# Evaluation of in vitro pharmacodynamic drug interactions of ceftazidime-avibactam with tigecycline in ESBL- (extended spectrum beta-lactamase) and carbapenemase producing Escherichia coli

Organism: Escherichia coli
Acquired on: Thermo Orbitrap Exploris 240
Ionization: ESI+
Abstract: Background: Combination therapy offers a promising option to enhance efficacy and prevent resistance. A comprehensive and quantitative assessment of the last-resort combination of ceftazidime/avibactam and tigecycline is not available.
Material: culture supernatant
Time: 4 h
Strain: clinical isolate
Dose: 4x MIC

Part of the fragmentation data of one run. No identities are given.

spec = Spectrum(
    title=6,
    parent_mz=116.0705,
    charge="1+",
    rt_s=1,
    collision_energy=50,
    mz=[70.065, 116.070],
    abundance=[100, 21]
)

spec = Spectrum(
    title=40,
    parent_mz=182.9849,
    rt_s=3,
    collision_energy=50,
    mz=[44.046, 70.065, 71.936, 72.080],
    abundance=[42, 100, 49, 84]
)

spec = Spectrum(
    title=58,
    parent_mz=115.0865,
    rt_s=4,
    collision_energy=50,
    mz=[59.209, 69.582, 70.065, 73.615, 97.076, 115.086],
    abundance=[3, 3, 100, 3, 4, 6]
)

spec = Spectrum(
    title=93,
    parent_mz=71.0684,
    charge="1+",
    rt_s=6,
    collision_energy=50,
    mz=[54.298, 64.752, 71.068],
    abundance=[6, 6, 100]
)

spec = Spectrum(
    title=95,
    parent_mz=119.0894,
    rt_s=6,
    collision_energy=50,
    mz=[45.890, 56.445, 57.228, 73.084, 77.565, 81.007, 83.893, 92.268],
    abundance=[47, 47, 52, 100, 48, 47, 45, 46]
)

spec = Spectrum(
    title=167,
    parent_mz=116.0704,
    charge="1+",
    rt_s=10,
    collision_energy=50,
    mz=[70.065, 116.070],
    abundance=[100, 21]
)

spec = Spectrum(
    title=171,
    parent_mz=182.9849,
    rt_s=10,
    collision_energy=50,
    mz=[42.957, 56.684, 70.065, 72.081, 94.549],
    abundance=[46, 42, 100, 42, 41]
)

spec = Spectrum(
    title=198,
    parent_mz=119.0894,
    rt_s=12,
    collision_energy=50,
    mz=[56.341, 79.946, 100.493, 103.054],
    abundance=[83, 100, 93, 99]
)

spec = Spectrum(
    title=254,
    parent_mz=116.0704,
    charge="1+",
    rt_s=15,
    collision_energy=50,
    mz=[70.065, 116.071],
    abundance=[100, 21]
)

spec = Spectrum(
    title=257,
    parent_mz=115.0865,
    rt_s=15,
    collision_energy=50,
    mz=[60.347, 68.895, 70.065, 74.307, 76.433, 86.735, 115.087],
    abundance=[4, 3, 100, 4, 4, 4, 9]
)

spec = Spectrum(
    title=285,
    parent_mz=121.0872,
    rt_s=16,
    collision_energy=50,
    mz=[56.050, 74.079, 77.039, 104.058, 121.084],
    abundance=[19, 45, 14, 37, 100]
)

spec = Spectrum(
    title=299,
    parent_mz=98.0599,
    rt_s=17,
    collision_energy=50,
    mz=[70.065, 98.060],
    abundance=[100, 20]
)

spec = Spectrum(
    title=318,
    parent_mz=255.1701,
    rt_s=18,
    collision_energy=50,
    mz=[69.070, 86.097, 101.933, 148.044, 175.975],
    abundance=[100, 87, 78, 84, 72]
)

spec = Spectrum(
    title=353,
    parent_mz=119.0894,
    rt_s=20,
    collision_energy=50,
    mz=[52.973, 55.265, 69.582, 73.084, 112.613],
    abundance=[66, 73, 72, 100, 66]
)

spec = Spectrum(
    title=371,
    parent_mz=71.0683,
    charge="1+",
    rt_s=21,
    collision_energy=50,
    mz=[51.234, 71.068],
    abundance=[8, 100]
)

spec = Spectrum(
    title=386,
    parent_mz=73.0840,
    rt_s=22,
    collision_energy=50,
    mz=[56.058, 73.084],
    abundance=[62, 100]
)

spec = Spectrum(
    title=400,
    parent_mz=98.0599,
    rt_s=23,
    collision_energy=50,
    mz=[70.065, 98.060],
    abundance=[100, 28]
)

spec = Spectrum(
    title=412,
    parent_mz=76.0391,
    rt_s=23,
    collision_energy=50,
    mz=[52.984, 76.039],
    abundance=[81, 100]
)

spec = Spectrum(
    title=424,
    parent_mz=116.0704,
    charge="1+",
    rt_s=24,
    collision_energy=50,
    mz=[70.065, 116.071],
    abundance=[100, 23]
)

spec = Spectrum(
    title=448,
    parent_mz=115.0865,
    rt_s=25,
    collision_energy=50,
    mz=[42.974, 61.370, 66.328, 70.065, 74.620, 115.087],
    abundance=[4, 4, 4, 100, 4, 6]
)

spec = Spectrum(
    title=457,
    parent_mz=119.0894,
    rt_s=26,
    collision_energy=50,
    mz=[73.084, 79.194, 109.199],
    abundance=[100, 76, 73]
)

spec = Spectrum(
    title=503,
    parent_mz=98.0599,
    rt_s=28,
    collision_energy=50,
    mz=[70.065, 98.060],
    abundance=[100, 24]
)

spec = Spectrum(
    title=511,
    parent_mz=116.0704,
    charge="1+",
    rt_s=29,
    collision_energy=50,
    mz=[70.065, 116.070],
    abundance=[100, 20]
)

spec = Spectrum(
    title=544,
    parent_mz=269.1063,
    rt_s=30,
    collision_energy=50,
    mz=[83.504, 86.867, 110.071, 156.076, 228.416, 228.506],
    abundance=[32, 26, 90, 36, 100, 30]
)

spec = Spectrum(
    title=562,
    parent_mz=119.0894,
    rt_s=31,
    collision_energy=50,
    mz=[72.977, 73.084, 86.993, 103.054, 111.007],
    abundance=[68, 100, 65, 89, 65]
)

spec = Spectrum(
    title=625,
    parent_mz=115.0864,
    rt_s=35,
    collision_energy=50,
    mz=[70.065, 87.054, 97.075, 115.087],
    abundance=[100, 4, 4, 9]
)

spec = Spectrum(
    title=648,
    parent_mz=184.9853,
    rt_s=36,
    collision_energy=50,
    mz=[45.639, 60.811, 63.644, 65.229, 68.267, 78.319, 78.447, 79.653, 95.404, 100.040],
    abundance=[88, 81, 100, 89, 89, 99, 87, 82, 94, 88]
)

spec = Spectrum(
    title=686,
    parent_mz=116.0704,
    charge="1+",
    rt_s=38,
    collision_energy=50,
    mz=[70.065, 116.070],
    abundance=[100, 20]
)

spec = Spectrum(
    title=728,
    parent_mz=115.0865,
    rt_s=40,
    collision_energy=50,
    mz=[42.436, 70.065, 71.728, 115.087],
    abundance=[5, 100, 5, 10]
)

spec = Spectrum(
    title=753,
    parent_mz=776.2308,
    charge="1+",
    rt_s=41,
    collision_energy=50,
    mz=[91.058, 110.010, 149.045, 207.033, 220.046, 223.065, 225.044, 258.736, 268.980, 274.974, 281.052, 285.011, 299.063, 341.018, 349.789, 355.070, 359.028, 475.221],
    abundance=[37, 20, 36, 24, 20, 28, 100, 17, 26, 18, 36, 83, 61, 30, 17, 55, 22, 20]
)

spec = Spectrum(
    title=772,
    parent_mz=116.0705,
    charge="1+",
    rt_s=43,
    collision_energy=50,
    mz=[70.065, 116.071],
    abundance=[100, 21]
)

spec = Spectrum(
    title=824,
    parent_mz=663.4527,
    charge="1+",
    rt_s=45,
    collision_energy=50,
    mz=[91.054, 147.117, 153.070, 233.037, 251.047, 327.078, 383.140, 439.203, 495.265, 496.268, 551.328],
    abundance=[5, 5, 3, 4, 13, 64, 34, 46, 100, 2, 22]
)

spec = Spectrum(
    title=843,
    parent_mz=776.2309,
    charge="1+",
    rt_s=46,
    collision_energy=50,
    mz=[91.058, 114.073, 149.045, 207.032, 223.063, 225.043, 267.000, 268.979, 281.052, 285.009, 299.062, 344.978, 355.070, 359.028, 516.802],
    abundance=[29, 17, 56, 17, 33, 100, 38, 33, 44, 98, 76, 17, 71, 40, 18]
)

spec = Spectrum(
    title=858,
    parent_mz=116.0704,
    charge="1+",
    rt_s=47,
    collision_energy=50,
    mz=[70.065, 116.071],
    abundance=[100, 21]
)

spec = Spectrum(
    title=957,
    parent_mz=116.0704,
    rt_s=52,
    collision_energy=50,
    mz=[70.065, 116.070],
    abundance=[100, 20]
)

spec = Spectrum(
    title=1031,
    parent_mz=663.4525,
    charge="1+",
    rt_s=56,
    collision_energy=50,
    mz=[70.065, 77.012, 86.061, 86.097, 91.054, 147.117, 153.070, 171.078, 233.037, 251.047, 260.131, 327.078, 383.141, 439.203, 495.266, 495.357, 496.277, 551.328],
    abundance=[12, 3, 3, 5, 4, 5, 5, 3, 5, 15, 3, 66, 32, 50, 100, 3, 4, 16]
)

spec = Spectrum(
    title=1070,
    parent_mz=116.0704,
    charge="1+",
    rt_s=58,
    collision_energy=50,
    mz=[70.065, 116.071],
    abundance=[100, 20]
)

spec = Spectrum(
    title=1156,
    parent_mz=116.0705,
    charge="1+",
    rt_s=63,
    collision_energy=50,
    mz=[70.065, 116.071],
    abundance=[100, 20]
)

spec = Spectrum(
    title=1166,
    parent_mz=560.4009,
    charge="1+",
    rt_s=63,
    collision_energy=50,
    mz=[70.065, 72.720, 73.592, 77.305, 78.028, 146.483, 228.397, 228.427, 283.067],
    abundance=[32, 12, 12, 13, 15, 13, 23, 100, 12]
)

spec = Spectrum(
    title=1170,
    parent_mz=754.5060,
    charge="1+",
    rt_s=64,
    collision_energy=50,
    mz=[117.040, 215.139, 238.212, 310.292],
    abundance=[64, 100, 74, 88]
)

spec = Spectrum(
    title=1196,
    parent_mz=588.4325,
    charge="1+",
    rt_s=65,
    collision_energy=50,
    mz=[70.065, 86.096, 126.944, 160.015],
    abundance=[100, 87, 36, 35]
)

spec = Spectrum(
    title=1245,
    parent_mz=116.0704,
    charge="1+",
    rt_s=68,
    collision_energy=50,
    mz=[70.065, 116.071],
    abundance=[100, 21]
)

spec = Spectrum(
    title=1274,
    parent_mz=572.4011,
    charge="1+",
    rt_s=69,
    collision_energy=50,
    mz=[70.065, 72.081, 82.922, 86.096, 182.843],
    abundance=[100, 35, 28, 65, 30]
)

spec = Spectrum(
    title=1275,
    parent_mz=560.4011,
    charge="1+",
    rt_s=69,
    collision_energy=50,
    mz=[65.391, 137.243, 145.476, 228.404, 228.437],
    abundance=[18, 15, 16, 100, 53]
)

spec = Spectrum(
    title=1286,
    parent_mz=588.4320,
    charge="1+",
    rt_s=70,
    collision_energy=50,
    mz=[64.482, 77.867, 81.233, 87.439, 102.843, 151.684, 192.997, 228.417, 306.222, 484.725],
    abundance=[12, 12, 11, 13, 14, 15, 14, 100, 13, 12]
)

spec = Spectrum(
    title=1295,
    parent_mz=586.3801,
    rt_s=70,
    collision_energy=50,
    mz=[86.096, 96.243, 114.195, 125.323, 228.410, 228.440, 456.181, 513.198],
    abundance=[33, 7, 7, 7, 100, 16, 11, 15]
)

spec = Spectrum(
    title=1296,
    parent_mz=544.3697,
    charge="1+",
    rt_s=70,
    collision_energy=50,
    mz=[70.065, 203.945, 311.205, 500.985],
    abundance=[100, 31, 35, 30]
)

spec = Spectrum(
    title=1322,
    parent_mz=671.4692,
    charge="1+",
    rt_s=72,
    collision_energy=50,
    mz=[86.096, 93.961, 94.955, 158.831, 169.134, 183.150, 486.341, 664.376],
    abundance=[100, 57, 60, 56, 77, 93, 62, 54]
)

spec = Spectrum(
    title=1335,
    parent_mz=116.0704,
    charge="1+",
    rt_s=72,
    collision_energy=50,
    mz=[70.065, 116.070],
    abundance=[100, 19]
)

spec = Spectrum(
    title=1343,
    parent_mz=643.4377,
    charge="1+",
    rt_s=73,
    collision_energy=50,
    mz=[70.065, 341.899, 383.828, 595.574],
    abundance=[100, 31, 33, 26]
)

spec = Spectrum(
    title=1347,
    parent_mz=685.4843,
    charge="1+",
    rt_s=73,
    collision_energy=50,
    mz=[86.096, 125.610, 175.219, 183.149, 185.328, 228.408, 228.439],
    abundance=[11, 7, 9, 13, 8, 100, 26]
)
